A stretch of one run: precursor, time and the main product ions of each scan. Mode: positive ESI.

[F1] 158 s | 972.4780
STRONG: 637.302, 654.329
MEDIUM: 581.240, 972.476
WEAK: 525.178, 638.303

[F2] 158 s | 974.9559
STRONG: 637.303, 659.285, 974.955
MEDIUM: 581.237, 638.307, 654.330
WEAK: 525.177, 582.248, 583.243, 639.308, 640.312, 641.318, 655.335, 656.338, 660.289, 966.440

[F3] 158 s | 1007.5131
STRONG: 637.302, 724.408
MEDIUM: 369.297, 370.299, 581.240, 654.330, 947.511, 1007.515
WEAK: 88.113, 354.344, 371.304, 525.177, 638.301, 655.332, 659.289, 736.278, 737.271, 977.436

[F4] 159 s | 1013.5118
STRONG: 637.299, 736.403, 974.927, 1013.514
MEDIUM: 376.318, 377.321, 581.240, 654.326, 659.283
WEAK: 100.112, 525.178, 638.315, 660.298, 735.275, 737.410, 893.227, 893.271, 893.297, 953.500, 953.722, 974.424, 975.423, 983.424

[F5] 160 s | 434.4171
STRONG: 88.114, 434.421
MEDIUM: 417.213
WEAK: 119.083, 143.067, 280.198, 313.202, 374.260, 375.206, 399.306, 399.327, 417.301

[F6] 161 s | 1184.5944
STRONG: 531.273, 1184.593
MEDIUM: 637.302
WEAK: 119.086, 263.128, 307.118, 397.199, 411.179, 548.300, 581.247, 654.331

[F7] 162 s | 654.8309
STRONG: 581.240, 637.304
MEDIUM: 525.177, 638.305
WEAK: 337.024, 393.084, 469.117, 526.181, 582.245, 654.835

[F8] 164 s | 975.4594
STRONG: 445.267, 913.422, 975.449
MEDIUM: 618.177, 644.316, 645.294, 862.320, 915.492

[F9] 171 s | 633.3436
STRONG: 102.128, 633.347
MEDIUM: 498.152, 534.276, 615.154, 616.168
WEAK: 59.063, 60.084, 100.109, 101.113, 101.120, 103.091, 103.130, 120.090, 202.985, 219.153, 369.338, 433.158, 533.289, 534.310, 543.170, 546.280, 555.157, 556.141, 571.173, 571.193, 573.138, 616.194

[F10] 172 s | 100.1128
STRONG: 55.057, 83.087, 100.113
WEAK: 53.041, 58.068, 67.057

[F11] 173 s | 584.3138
STRONG: 539.253, 584.309
MEDIUM: 159.082, 483.196, 567.446
WEAK: 88.113, 100.111, 107.052, 117.072, 131.085, 131.089, 133.086, 141.068, 147.079, 175.015, 219.170, 220.179, 231.072, 231.088, 253.121, 371.227

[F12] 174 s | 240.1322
STRONG: 127.087, 240.134
MEDIUM: 85.042, 155.107
WEAK: 84.084, 88.109, 106.040, 114.026, 127.050, 149.023, 152.112, 153.105, 157.975, 177.063, 180.976, 181.069, 181.135, 195.119, 198.092, 198.126, 198.152, 198.997, 223.108

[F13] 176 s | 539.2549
STRONG: 539.257
MEDIUM: 159.080, 483.190
WEAK: 88.113, 104.106, 107.049, 115.052, 117.070, 129.070, 131.048, 131.086, 141.074, 144.056, 147.082, 175.015, 184.073, 185.076, 231.078, 253.123, 287.140, 374.971, 418.959, 419.236, 477.250, 479.202, 479.274, 483.155, 521.380

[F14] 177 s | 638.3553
STRONG: 638.360
MEDIUM: 100.113, 539.256, 582.249
WEAK: 83.087, 88.113, 159.081, 175.009, 231.076, 337.025, 393.078, 394.096, 483.176, 483.197, 526.185, 553.245, 553.272, 556.251, 567.447, 576.337, 578.141, 578.200, 581.237, 581.252, 582.216, 593.306, 603.479, 621.316

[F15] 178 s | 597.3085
STRONG: 537.283, 597.305
MEDIUM: 455.135
WEAK: 59.061, 88.114, 119.086, 163.116, 165.093, 171.138, 219.174, 269.136, 372.933, 403.204, 403.227, 403.368, 404.360, 455.169, 461.234, 525.482, 537.208, 537.319, 537.338, 544.373, 544.472, 562.472, 562.513, 580.399, 580.508

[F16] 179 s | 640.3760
STRONG: 640.367
MEDIUM: 102.126, 536.183
WEAK: 88.115, 100.110, 101.115, 102.134, 242.075, 518.193, 531.289, 544.196, 553.399, 580.172, 580.199, 580.316, 596.205, 605.481, 623.268, 623.343

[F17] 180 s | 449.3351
STRONG: 59.063, 449.338
MEDIUM: 367.279, 389.264
WEAK: 59.086, 88.112, 100.112, 243.019, 350.214, 350.345, 366.186, 375.242, 389.232, 405.030, 405.270

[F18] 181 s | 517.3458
STRONG: 517.351
MEDIUM: 193.047, 347.292
WEAK: 88.111, 119.086, 131.065, 175.042, 197.111, 223.054, 291.122, 323.228, 338.197, 351.187, 455.346, 457.177, 457.209, 457.285, 457.322, 473.346

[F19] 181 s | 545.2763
STRONG: 435.169, 545.276
MEDIUM: 183.040, 229.003, 379.109
WEAK: 144.945, 165.031, 397.180, 397.202, 425.230

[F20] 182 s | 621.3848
STRONG: 88.113, 534.360, 576.344
MEDIUM: 89.118, 481.197, 501.177, 517.242, 561.328, 563.226
WEAK: 90.093

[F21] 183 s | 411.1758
STRONG: 329.240, 351.307
MEDIUM: 411.179
WEAK: 88.113, 119.089, 133.063, 323.229, 394.313

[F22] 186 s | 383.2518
STRONG: 323.225, 383.254
WEAK: 341.241

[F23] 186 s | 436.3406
STRONG: 149.022, 391.282, 436.346
MEDIUM: 165.032, 419.334
WEAK: 88.109, 109.001, 113.134, 121.019, 127.016, 167.034, 183.948, 184.070, 261.151, 279.165, 353.152, 353.198, 367.275, 367.293, 418.374, 419.311

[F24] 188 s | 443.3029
STRONG: 323.226
MEDIUM: 309.209, 383.245
WEAK: 341.236, 383.280

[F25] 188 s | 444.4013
STRONG: 324.228
MEDIUM: 100.113, 310.213, 323.225, 384.251, 384.281, 444.405
WEAK: 309.211, 342.243

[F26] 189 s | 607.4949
STRONG: 323.226, 607.494
WEAK: 341.247, 487.230, 547.244

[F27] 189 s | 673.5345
STRONG: 329.242, 673.533
MEDIUM: 367.281
WEAK: 389.262, 613.504

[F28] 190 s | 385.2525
STRONG: 325.232, 385.253
MEDIUM: 59.063
WEAK: 88.113, 102.129, 109.100, 121.103, 307.246, 323.232, 324.228, 324.321, 336.329, 367.219, 367.320, 368.277

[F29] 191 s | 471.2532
STRONG: 328.293, 436.291, 471.257
MEDIUM: 323.226, 327.289, 454.299
WEAK: 98.105, 127.019, 165.031, 272.268, 328.319, 329.231, 351.245, 383.259, 411.227, 411.282, 411.304, 413.265, 433.317, 435.280, 454.248

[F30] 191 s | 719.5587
STRONG: 719.556
MEDIUM: 413.264, 659.285
WEAK: 184.069, 185.075, 329.242, 329.257, 375.162, 375.192, 659.319, 675.484, 677.293, 702.546, 717.008

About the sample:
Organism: Rattus norvegicus
Study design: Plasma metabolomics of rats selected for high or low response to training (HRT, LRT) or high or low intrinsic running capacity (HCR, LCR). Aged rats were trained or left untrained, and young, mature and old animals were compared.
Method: RP LC-QTOF
Time: 106 week of age
Treatment: 8 weeks exercise training
Sex: Female
Material: plasma
Strain: low responder to training (LRT)
Project: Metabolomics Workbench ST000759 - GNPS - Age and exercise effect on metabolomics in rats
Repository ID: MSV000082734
